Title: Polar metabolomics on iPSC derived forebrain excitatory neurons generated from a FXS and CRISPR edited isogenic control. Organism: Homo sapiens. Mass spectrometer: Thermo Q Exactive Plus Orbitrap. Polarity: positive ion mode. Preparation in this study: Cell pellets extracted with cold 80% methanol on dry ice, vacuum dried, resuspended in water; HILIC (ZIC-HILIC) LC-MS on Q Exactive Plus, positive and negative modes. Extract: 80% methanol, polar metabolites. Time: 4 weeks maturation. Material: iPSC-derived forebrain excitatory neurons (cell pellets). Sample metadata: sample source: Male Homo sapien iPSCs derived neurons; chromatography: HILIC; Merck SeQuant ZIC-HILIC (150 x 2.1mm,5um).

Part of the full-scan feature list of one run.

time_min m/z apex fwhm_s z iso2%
6.77 306.081 1.8e5 11 - -
6.77 354.168 8.2e4 6 - -
6.79 240.588 1.7e5 20 - -
6.79 169.134 1.2e5 11 - -
6.82 116.056 4.9e5 11 - -
6.82 208.133 1.4e5 20 - -
6.84 327.158 3.3e5 27 - -
6.84 79.042 2.8e5 27 - -
6.84 236.073 2.3e5 30 - -
6.84 161.038 2.0e5 11 - -
6.87 269.080 4.2e5 9 - -
6.87 80.050 4.2e5 32 - -
6.87 390.148 3.3e5 13 - -
6.87 253.116 1.7e5 13 - -
6.87 483.230 1.5e5 9 - -
6.87 311.031 1.2e5 17 - -
6.89 297.079 4.2e5 14 - -
6.89 309.035 3.5e5 13 - -
6.89 294.129 1.7e5 14 - -
6.89 499.207 1.7e5 11 - -
6.89 194.048 1.6e5 14 - -
6.89 142.948 1.3e5 27 - -
6.91 98.060 3.3e5 26 - -
6.91 406.126 2.2e5 14 - -
6.91 371.122 1.9e5 21 - -
6.91 257.147 1.7e5 14 - -
6.91 142.086 1.7e5 36 - -
6.91 212.100 1.7e5 9 - -
6.91 287.053 1.6e5 14 - -
6.94 220.093 1.5e5 20 - -
6.94 213.160 1.3e5 27 - -
6.96 70.068 4.2e5 14 - -
6.96 226.045 4.1e5 17 - -
6.96 158.100 1.6e5 19 - -
6.99 365.105 2.1e5 21 - -
6.99 450.155 1.1e5 11 - -
7.01 95.050 1.5e5 10 - -
7.01 437.133 1.2e5 14 - -
7.03 119.049 4.0e5 19 - -
7.03 228.232 1.5e5 82 - -
7.03 203.223 1.0e5 32 - -
7.03 498.281 8.5e4 7 - -
7.06 241.154 1.7e5 48 - -
7.06 145.097 1.0e5 58 - -
7.08 262.077 4.3e5 17 - -
7.08 445.164 4.1e5 32 1 -
7.08 147.044 3.3e5 17 - -
7.08 256.069 2.2e5 14 - -
7.08 473.165 1.6e5 14 - -
7.08 129.102 1.4e5 39 - -
7.08 451.183 1.4e5 13 - -
7.08 261.088 7.6e4 12 - -
7.11 91.055 3.4e5 20 - -
7.11 130.050 3.1e5 17 - -
7.11 143.082 2.2e5 20 - -
7.11 154.086 9.0e4 25 - -
7.11 190.123 6.8e4 19 - -
7.11 94.066 5.7e4 29 - -
7.13 126.092 1.4e5 19 - -
7.13 140.082 1.3e5 33 - -
7.13 200.027 7.9e4 12 - -
7.13 313.142 5.6e4 9 - -
7.13 143.118 4.5e4 27 - -
7.15 201.087 4.1e5 16 - -
7.15 128.071 3.3e5 125 - -
7.15 130.086 3.1e5 56 - -
7.15 147.076 3.1e5 16 - -
7.15 136.087 1.2e5 33 - -
7.15 255.101 1.2e5 12 - -
7.15 76.076 1.2e5 55 - -
7.15 118.091 1.1e5 13 - -
7.15 141.066 9.6e4 45 - -
7.15 232.040 8.3e4 14 - -
7.15 172.133 8.2e4 13 - -
7.15 219.111 7.7e4 9 - -
7.15 354.169 7.4e4 9 - -
7.15 151.087 7.4e4 35 - -
7.15 89.071 7.1e4 43 - -
7.15 154.134 7.0e4 20 - -
7.15 163.133 5.7e4 30 - -
7.15 170.117 5.4e4 25 - -
7.15 187.108 5.3e4 26 - -
7.18 144.982 4.1e5 20 - -
7.18 84.045 1.3e5 17 - -
7.18 222.112 1.1e5 29 - -
7.18 137.082 8.7e4 36 - -
7.18 137.065 8.3e4 12 - -
7.18 155.118 7.9e4 12 - -
7.18 150.077 7.3e4 29 - -
7.18 127.123 6.2e4 12 - -
7.18 148.087 6.1e4 39 - -
7.18 99.092 5.7e4 36 - -
7.18 72.045 5.3e4 48 - -
7.18 146.165 5.2e4 19 - -
7.18 134.081 5.1e4 16 - -
7.18 734.569 4.5e4 7 - -
7.18 133.097 4.5e4 36 - -
7.20 99.056 1.4e5 40 - -
7.20 278.123 5.8e4 27 - -
7.20 179.093 5.0e4 39 - -
